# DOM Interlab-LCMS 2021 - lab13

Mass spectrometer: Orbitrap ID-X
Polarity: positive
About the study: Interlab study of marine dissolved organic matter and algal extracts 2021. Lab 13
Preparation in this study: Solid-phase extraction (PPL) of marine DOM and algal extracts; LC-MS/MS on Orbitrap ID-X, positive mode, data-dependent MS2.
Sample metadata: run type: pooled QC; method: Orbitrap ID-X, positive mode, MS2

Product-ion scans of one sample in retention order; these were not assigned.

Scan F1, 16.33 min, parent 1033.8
    724.7 8
    724.7 8
    562.7 7
    450.0 7
    288.5 7
    253.4 7
    227.2 6
    227.2 21
    217.1 13
    173.6 14
    173.5 100
    172.5 6
    161.9 6
    159.1 7
    152.1 6
    140.5 6
    127.6 6
    118.5 5
    111.0 4
    101.6 5

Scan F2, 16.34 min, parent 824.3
    824.4 2
    824.3 100
    713.1 23
    712.1 28
    600.9 10
    599.9 22
    543.0 2
    537.6 2
    532.8 3
    487.6 11
    458.4 2
    437.6 2
    420.6 2
    325.4 3
    312.1 2
    308.4 2
    306.3 2
    173.5 21
    160.5 1
    153.1 1
    148.2 1
    147.3 1
    127.3 1
    93.3 1
    91.7 4
    91.7 3
    91.6 2
    91.6 2

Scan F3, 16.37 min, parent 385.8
    385.8 19
    385.7 57
    385.6 3
    385.6 2
    369.6 2
    325.7 22
    324.6 100
    293.4 2
    238.0 2
    216.3 2
    211.2 2
    206.7 2
    180.3 2
    173.5 12
    131.9 2
    125.8 2
    109.2 2
    97.1 2
    94.6 2
    87.1 3
    83.0 2

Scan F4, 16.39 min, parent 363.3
    227.2 23
    200.2 1
    195.3 3
    173.5 6
    159.1 50
    133.2 2
    92.1 1
    91.1 100
    89.1 3
    81.0 1

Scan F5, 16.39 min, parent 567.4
    567.1 1
    431.3 4
    364.3 2
    363.3 18
    312.6 1
    311.6 4
    310.6 2
    295.2 6
    284.6 1
    283.6 3
    282.6 2
    228.2 5
    227.2 100
    173.5 4
    160.1 1
    159.1 39
    91.1 26

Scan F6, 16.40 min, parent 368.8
    368.8 100
    324.6 25
    173.5 2
    173.5 2
    97.0 1
    91.1 1

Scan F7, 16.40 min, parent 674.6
    613.9 5
    506.5 5
    492.9 6
    476.3 5
    470.4 9
    425.5 5
    402.3 19
    363.3 9
    346.8 5
    341.6 5
    332.9 4
    328.8 6
    267.2 7
    266.2 100
    227.2 65
    217.1 7
    198.2 16
    183.8 5
    181.7 4
    173.5 10
    173.5 51
    161.1 4
    159.1 31
    133.2 8
    130.1 45
    119.2 4
    91.1 21
    89.1 9

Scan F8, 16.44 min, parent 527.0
    527.0 16
    510.9 3
    509.9 6
    488.8 1
    371.8 1
    328.5 21
    327.5 100
    323.2 2
    309.5 2
    283.5 6
    239.4 3
    221.4 2
    195.3 1
    177.3 17
    173.5 11
    134.2 3
    133.2 68
    130.2 7
    103.1 1
    90.2 4
    89.1 68
    87.1 2
    80.5 1

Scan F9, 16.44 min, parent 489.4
    434.6 2
    387.5 2
    367.7 2
    366.6 2
    354.9 2
    353.2 13
    310.1 2
    303.7 2
    295.2 3
    228.2 5
    227.2 94
    218.1 3
    217.1 100
    177.3 3
    173.5 8
    173.5 9
    171.5 2
    159.1 54
    149.1 3
    133.2 2
    131.9 2
    129.5 2
    93.6 2
    91.1 71
    89.1 7
    88.2 2
    81.0 58
    77.3 2

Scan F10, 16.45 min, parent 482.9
    482.9 6
    466.8 2
    465.8 6
    441.7 2
    374.0 1
    284.5 15
    283.5 100
    265.0 1
    249.9 1
    239.4 5
    219.1 1
    195.3 4
    183.4 2
    178.3 2
    177.3 14
    173.5 4
    173.5 6
    151.2 2
    134.2 3
    133.2 50
    130.2 5
    91.1 2
    90.2 2
    89.1 66
    87.1 2

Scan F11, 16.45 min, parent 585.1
    585.1 28
    568.0 8
    540.1 14
    536.6 5
    529.5 5
    437.3 5
    428.6 5
    372.6 18
    371.6 90
    327.5 5
    325.4 4
    283.6 12
    283.5 7
    227.2 10
    225.6 5
    221.4 6
    197.4 8
    177.3 36
    173.5 43
    159.1 7
    133.2 71
    125.5 5
    121.4 5
    108.5 5
    107.9 4
    89.1 100

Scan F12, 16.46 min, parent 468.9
    469.2 1
    468.9 4
    452.8 2
    451.8 9
    439.3 1
    430.2 1
    374.9 2
    325.5 2
    284.5 14
    283.5 100
    265.2 2
    239.4 12
    221.4 2
    195.3 5
    177.3 16
    173.5 9
    151.2 2
    134.2 3
    133.2 43
    130.2 5
    130.1 1
    129.9 1
    129.1 3
    90.2 2
    89.1 63
    87.1 3
    81.0 2
    71.2 2

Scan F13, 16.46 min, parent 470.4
    453.8 6
    375.1 2
    267.2 3
    266.2 92
    227.2 22
    198.2 25
    197.5 2
    177.3 3
    173.5 11
    173.5 4
    167.8 2
    159.1 25
    133.2 8
    130.1 100
    117.2 3
    98.2 2
    93.0 3
    91.9 2
    91.1 33
    89.1 10
    86.1 4
    85.2 3
    75.4 2
    71.8 2
    69.8 2

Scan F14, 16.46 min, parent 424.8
    424.7 2
    424.6 13
    424.6 2
    407.7 9
    357.5 5
    343.5 2
    337.2 2
    247.9 2
    240.4 7
    239.4 100
    195.3 13
    177.3 7
    173.5 4
    160.1 2
    151.2 8
    146.9 3
    146.9 3
    146.8 2
    133.2 44
    130.9 2
    130.2 2
    107.7 3
    91.1 2
    89.1 69
    85.2 2
    75.9 2
    65.4 2

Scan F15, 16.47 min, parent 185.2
    185.2 9
    185.2 9
    182.2 9
    181.2 8
    173.5 20
    155.9 7
    145.1 21
    144.1 61
    142.1 6
    141.1 100
    140.1 97
    127.3 6
    122.1 10
    121.1 35
    118.1 63
    117.1 55
    115.7 7
    101.5 7
    99.9 6
    99.1 9
    92.2 6
    78.7 6
    76.7 7
    66.3 7
    62.0 15
    61.1 6
    58.0 7
    52.2 6

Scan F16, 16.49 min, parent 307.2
    307.5 3
    271.9 2
    266.2 2
    199.2 2
    198.2 12
    185.1 3
    177.6 2
    173.5 16
    173.2 2
    171.2 6
    130.1 100
    110.5 2
    105.1 2
    99.7 2
    93.8 2
    91.1 41
    82.9 2
    82.0 2
    74.2 2
    67.4 2
    63.3 2
    63.0 46

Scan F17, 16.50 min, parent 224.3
    224.4 69
    224.2 6
    201.2 37
    198.2 5
    183.2 66
    180.2 5
    179.2 41
    178.1 13
    166.3 15
    165.2 26
    160.1 29
    157.1 4
    156.1 21
    155.1 93
    142.1 28
    138.1 8
    133.1 8
    132.1 37
    121.2 17
    119.2 4
    114.1 100
    93.2 44
    91.1 7
    79.1 13
    73.0 10
    59.1 15
    58.1 11
    57.0 10

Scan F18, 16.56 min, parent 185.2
    185.2 9
    185.2 7
    182.2 12
    181.2 8
    173.5 11
    162.1 5
    157.1 3
    145.1 9
    144.1 64
    143.1 3
    142.1 4
    142.1 6
    141.1 100
    140.1 98
    128.8 4
    126.1 4
    122.1 5
    121.1 29
    118.1 66
    117.1 59
    100.1 4
    99.1 4
    85.2 3
    81.0 3
    77.2 3
    62.0 8
    58.0 4
    54.1 3

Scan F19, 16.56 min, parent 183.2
    183.2 1
    183.2 1
    174.9 1
    173.5 3
    173.5 2
    160.1 2
    157.4 1
    155.1 7
    142.3 1
    142.3 2
    142.1 82
    142.1 6
    141.3 1
    141.1 1
    140.1 3
    132.1 5
    129.1 5
    119.1 100
    117.1 1
    114.1 39
    101.1 31
    98.1 2
    95.2 2
    91.0 2
    73.0 3
    68.8 1
    60.0 31
    57.0 7

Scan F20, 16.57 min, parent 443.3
    387.7 3
    381.8 3
    340.0 3
    307.2 24
    279.2 4
    263.2 3
    261.1 12
    239.1 25
    227.2 26
    217.1 5
    196.7 3
    173.5 4
    168.1 3
    159.1 6
    159.1 43
    146.9 3
    146.9 4
    146.8 5
    141.9 3
    137.1 3
    132.2 3
    130.1 10
    108.3 3
    91.1 100
    81.1 3
    79.8 3
    74.5 3
    71.9 3

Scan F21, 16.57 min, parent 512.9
    512.9 14
    495.9 7
    376.6 2
    328.5 21
    327.5 100
    309.2 9
    288.1 2
    283.5 13
    263.1 4
    239.4 4
    230.8 2
    227.2 7
    221.4 5
    218.6 3
    177.3 20
    173.5 10
    173.5 4
    159.1 5
    147.2 2
    133.2 70
    130.2 6
    115.4 2
    108.7 2
    91.1 14
    90.2 4
    89.1 85

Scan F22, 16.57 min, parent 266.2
    266.5 6
    264.2 2
    225.4 33
    210.4 5
    198.2 2
    185.1 5
    173.5 7
    166.4 2
    165.8 2
    136.1 2
    132.7 2
    130.1 100
    121.4 2
    100.2 6
    93.3 2
    91.1 21
    86.1 9
    79.4 2
    74.2 2
    67.0 2
    63.0 63

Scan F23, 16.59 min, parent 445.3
    309.2 17
    281.2 5
    263.1 8
    241.1 17
    227.2 22
    213.9 5
    173.5 15
    173.5 15
    159.2 5
    159.1 42
    155.2 5
    151.6 5
    144.2 4
    136.7 5
    99.1 4
    91.1 100
    83.2 5
    83.0 4
    81.0 5
    81.0 5
    73.5 4

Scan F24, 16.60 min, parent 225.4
    225.4 7
    225.4 6
    185.2 23
    166.2 2
    162.1 42
    153.3 2
    144.1 22
    143.1 1
    142.1 1
    142.1 2
    141.1 45
    140.1 23
    139.1 1
    128.1 2
    126.1 2
    125.2 2
    124.2 1
    118.1 100
    117.1 30
    116.1 3
    115.1 1
    114.1 4
    103.1 1
    100.2 2
    100.1 20
    99.1 12
    94.2 2
    59.0 2

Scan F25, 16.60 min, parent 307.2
    307.5 3
    261.1 3
    248.2 2
    214.8 3
    198.2 10
    183.3 2
    174.3 2
    173.9 2
    173.5 22
    144.3 2
    141.2 2
    133.2 2
    130.1 89
    126.2 2
    118.9 2
    91.1 100
    85.5 2
    74.5 2
    72.8 2
    68.2 3
    63.0 39
    58.6 2

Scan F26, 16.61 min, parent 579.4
    424.7 6
    420.4 6
    324.6 15
    323.6 7
    308.2 8
    307.2 81
    282.6 15
    261.1 24
    243.9 6
    239.1 22
    227.2 69
    217.1 10
    202.4 6
    173.5 19
    173.5 11
    173.5 11
    159.1 51
    143.1 7
    141.7 6
    135.8 5
    131.1 7
    130.1 9
    91.1 100
    90.3 6
    80.8 6
    78.5 5
    75.5 5

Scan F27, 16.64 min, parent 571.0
    571.0 30
    571.0 3
    554.0 4
    372.6 19
    371.6 100
    334.9 3
    327.5 7
    309.2 3
    307.2 3
    299.2 11
    283.6 3
    283.5 6
    227.2 8
    221.4 8
    177.3 27
    173.6 3
    173.5 15
    173.5 6
    159.1 5
    134.2 4
    133.2 82
    123.4 3
    102.5 3
    91.1 13
    89.1 98
    87.1 4
    83.0 5
    81.0 6

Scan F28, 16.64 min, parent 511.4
    405.2 4
    375.3 7
    308.2 7
    307.2 71
    279.2 5
    266.2 5
    261.1 21
    246.2 4
    245.0 4
    239.1 21
    227.2 53
    217.1 6
    208.1 4
    200.6 4
    192.5 4
    173.5 26
    159.1 46
    156.3 5
    133.2 6
    115.6 4
    106.2 4
    91.1 100
    89.1 6
    88.4 4
    79.5 5

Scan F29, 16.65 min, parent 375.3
    307.9 3
    307.2 8
    271.1 7
    261.1 11
    239.1 14
    227.2 4
    173.5 5
    173.5 24
    173.5 3
    166.3 3
    159.1 15
    147.3 3
    143.3 3
    131.9 3
    130.1 17
    130.1 3
    129.1 3
    126.4 3
    103.6 3
    97.5 3
    91.1 100
    87.4 3
    87.3 3
    76.5 3
    76.1 3
    64.5 3

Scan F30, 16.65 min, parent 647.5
    618.7 6
    559.7 6
    443.3 24
    375.3 13
    363.3 8
    335.7 6
    307.2 84
    261.1 19
    258.6 6
    239.1 31
    229.6 6
    228.2 7
    227.2 100
    217.1 8
    173.5 11
    159.1 60
    146.9 10
    146.8 7
    146.8 6
    141.0 6
    124.6 6
    116.2 6
    113.3 5
    91.1 74
    87.8 6
    81.4 6

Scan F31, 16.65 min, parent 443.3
    420.1 2
    393.7 2
    385.1 2
    344.9 2
    335.1 2
    307.2 25
    280.2 2
    279.2 5
    261.1 14
    239.1 20
    227.2 20
    217.1 4
    203.9 2
    200.2 2
    179.4 2
    175.5 2
    173.5 18
    159.1 39
    153.4 2
    146.8 2
    124.7 2
    120.4 2
    110.0 2
    107.5 1
    96.0 2
    91.1 100
    81.0 2
    78.4 2

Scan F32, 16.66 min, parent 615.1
    615.1 43
    416.7 23
    415.7 94
    376.1 5
    343.2 4
    327.5 5
    318.9 4
    309.5 5
    307.5 4
    280.4 4
    240.4 5
    227.2 10
    221.4 8
    217.1 23
    180.8 4
    177.3 27
    173.5 13
    173.5 7
    162.7 4
    146.8 4
    133.2 86
    131.2 5
    130.2 5
    98.2 4
    91.1 7
    89.1 100
    87.1 6
    81.0 5

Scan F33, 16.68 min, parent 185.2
    185.2 3
    185.2 13
    182.2 6
    181.2 9
    173.5 12
    162.1 7
    157.1 2
    145.1 5
    144.1 61
    144.1 5
    143.1 4
    142.1 3
    142.1 3
    141.1 100
    140.1 98
    126.1 6
    122.1 4
    121.1 28
    118.1 73
    117.1 56
    116.1 2
    100.1 4
    99.1 8
    76.0 3
    63.0 3
    62.0 16
    59.0 3
    58.0 6

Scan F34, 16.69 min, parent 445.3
    309.2 23
    263.1 11
    241.1 19
    227.2 24
    219.1 5
    214.0 4
    193.5 4
    191.1 5
    177.3 5
    173.5 18
    173.5 24
    159.1 37
    145.0 4
    140.2 4
    115.1 4
    104.8 4
    97.0 4
    91.1 100
    81.0 9
    80.1 4
    77.4 4
    72.7 4
    71.7 4
    71.2 4

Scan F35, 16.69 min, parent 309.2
    309.4 9
    233.9 2
    173.5 6
    159.1 18
    91.1 100
    61.6 2
    61.3 3
    61.2 2
    59.1 13

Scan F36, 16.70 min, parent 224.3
    224.4 66
    224.2 7
    201.2 40
    183.2 63
    180.2 8
    179.2 45
    178.1 20
    166.3 7
    165.2 26
    160.1 30
    156.1 30
    155.1 95
    142.1 31
    139.1 5
    138.1 9
    133.1 7
    132.1 30
    121.2 17
    115.1 6
    114.1 100
    93.2 41
    91.1 9
    79.1 9
    73.0 9
    60.1 7
    59.1 6
    58.1 9
    57.0 8

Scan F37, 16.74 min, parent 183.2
    183.2 7
    183.2 3
    160.1 1
    155.1 10
    143.1 2
    142.1 100
    142.1 1
    141.1 1
    140.1 2
    132.1 5
    119.1 49
    114.1 12
    101.1 4
    95.2 1
    73.0 2
    60.0 22
    57.0 2

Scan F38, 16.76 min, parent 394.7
    394.7 4
    377.7 3
    285.6 3
    246.8 3
    229.0 2
    225.3 3
    207.4 2
    196.3 8
    195.3 100
    183.4 3
    177.3 5
    173.5 6
    173.5 3
    151.2 4
    146.9 4
    133.2 27
    107.2 4
    89.1 50
    64.5 3

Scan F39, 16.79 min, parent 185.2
    185.2 4
    185.2 13
    182.2 8
    181.2 8
    173.5 4
    162.1 5
    157.1 3
    145.1 4
    144.1 56
    144.1 2
    143.1 3
    142.1 4
    141.1 100
    140.1 97
    126.1 3
    122.1 3
    121.1 29
    118.1 65
    117.1 54
    116.1 2
    100.1 3
    99.1 8
    85.0 3
    76.0 3
    63.0 2
    62.0 12
    59.0 5
    58.0 5

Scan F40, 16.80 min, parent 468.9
    468.9 4
    468.9 6
    451.8 6
    284.5 11
    283.5 100
    239.4 14
    239.1 13
    195.3 5
    177.3 20
    173.5 7
    173.5 7
    133.2 56
    130.2 4
    127.5 3
    104.4 3
    93.1 4
    91.2 3
    91.1 13
    89.1 66
    83.1 3

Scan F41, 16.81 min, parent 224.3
    224.4 46
    201.2 13
    183.2 19
    183.1 7
    179.2 8
    178.1 11
    165.2 18
    160.1 22
    160.1 5
    157.1 7
    156.1 16
    155.1 21
    142.1 53
    138.1 11
    133.1 6
    132.1 15
    121.2 11
    115.1 7
    114.1 100
    98.1 9
    93.2 31
    91.1 5
    91.0 4
    79.1 7
    73.0 6
    60.1 3
    58.1 7
    57.0 9

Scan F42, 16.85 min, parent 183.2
    183.2 1
    173.5 1
    160.1 1
    155.1 6
    143.1 1
    142.1 72
    142.1 5
    141.1 2
    140.1 2
    132.1 5
    129.1 5
    119.1 100
    117.1 1
    114.1 30
    101.1 29
    98.1 2
    95.2 2
    91.0 2
    78.0 1
    73.0 3
    60.0 28
    57.0 5

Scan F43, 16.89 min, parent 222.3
    222.3 100
    219.2 5
    182.2 38
    181.2 28
    178.3 37
    177.2 10
    176.5 5
    173.5 11
    163.2 21
    159.1 31
    158.1 13
    154.1 17
    153.1 30
    141.1 31
    140.1 13
    135.2 23
    131.1 8
    130.1 11
    119.2 42
    118.2 6
    113.1 36
    112.1 26
    104.4 5
    97.1 10
    91.1 30
    73.0 5
    58.1 37
    56.0 12

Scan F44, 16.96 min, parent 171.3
    171.3 100
    167.0 5
    130.3 6
    100.2 10
    89.2 67
    84.5 5
    83.2 24
    73.7 5
    72.8 5
    72.1 89
    67.9 6
    62.0 6
    59.0 5
    55.1 26
    53.5 5
    52.3 5

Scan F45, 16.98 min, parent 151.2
    151.3 2
    151.2 2
    132.1 9
    131.7 1
    131.2 2
    131.1 1
    130.7 22
    130.2 4
    128.1 2
    123.2 1
    114.1 23
    113.1 4
    111.1 2
    110.6 6
    110.1 100
    109.6 17
    108.6 1
    107.6 1
    99.1 2
    98.6 51
    98.1 9
    96.1 7
    95.6 3
    89.6 6
    89.1 1
    87.1 11
    86.6 3
    73.0 1
